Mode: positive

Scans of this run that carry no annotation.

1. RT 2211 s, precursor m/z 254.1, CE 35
high (33-100%): m/z 151.0 152.1 239.2
mid (8-33%): m/z 129.2 198.2 226.2
low (0-8%): m/z 130.2 153.2 168.2 212.3

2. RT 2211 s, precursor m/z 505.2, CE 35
high (33-100%): m/z 253.1 487.1
mid (8-33%): m/z 290.5
low (0-8%): m/z 363.3 424.2 431.2 474.5 489.5

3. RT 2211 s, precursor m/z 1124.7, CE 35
high (33-100%): m/z 1065.7 1066.6
mid (8-33%): m/z 1105.6 1106.6
low (0-8%): m/z 994.6 995.6 1038.7 1096.6

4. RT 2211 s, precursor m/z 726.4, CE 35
high (33-100%): m/z 608.5 609.4 627.5 707.1
mid (8-33%): m/z 294.4 331.3 474.3 527.0 545.6 613.4 628.5 651.2 657.5 658.1 685.2 689.1 702.9 708.6

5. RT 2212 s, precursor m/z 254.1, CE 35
high (33-100%): m/z 151.1 152.2
mid (8-33%): m/z 153.1 186.1 226.2 239.2 240.1
low (0-8%): m/z 130.2 134.2 168.0 180.3 183.2 184.1 198.3 238.1

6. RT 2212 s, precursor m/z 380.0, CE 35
high (33-100%): m/z 312.0

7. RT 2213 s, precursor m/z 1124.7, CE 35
high (33-100%): m/z 1065.7 1066.6
mid (8-33%): m/z 1105.8 1106.7
low (0-8%): m/z 994.8 995.7 1038.7

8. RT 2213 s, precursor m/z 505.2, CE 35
high (33-100%): m/z 253.2 487.3
mid (8-33%): m/z 150.9 175.0 216.4 259.1 269.1 282.1 336.6 343.2 392.5 405.2 432.6 433.5 461.0 469.1 486.2 489.2

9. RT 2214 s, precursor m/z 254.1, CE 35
high (33-100%): m/z 151.1 152.2
mid (8-33%): m/z 129.1 130.1 198.2 226.2 237.3 239.0 240.2
low (0-8%): m/z 103.2 104.2 153.4 167.9 180.2 219.1 245.3

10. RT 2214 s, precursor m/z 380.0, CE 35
high (33-100%): m/z 311.9

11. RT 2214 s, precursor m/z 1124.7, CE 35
high (33-100%): m/z 1065.6 1066.6
mid (8-33%): m/z 1105.7 1106.6
low (0-8%): m/z 994.7 995.6 1038.6

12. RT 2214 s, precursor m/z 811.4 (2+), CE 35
high (33-100%): m/z 680.5 736.4 737.0
mid (8-33%): m/z 666.1 679.8 722.7 788.0 788.6 801.7 1065.5 1164.5 1165.6 1222.8
low (0-8%): m/z 727.9 793.1 994.5 1066.6 1221.6
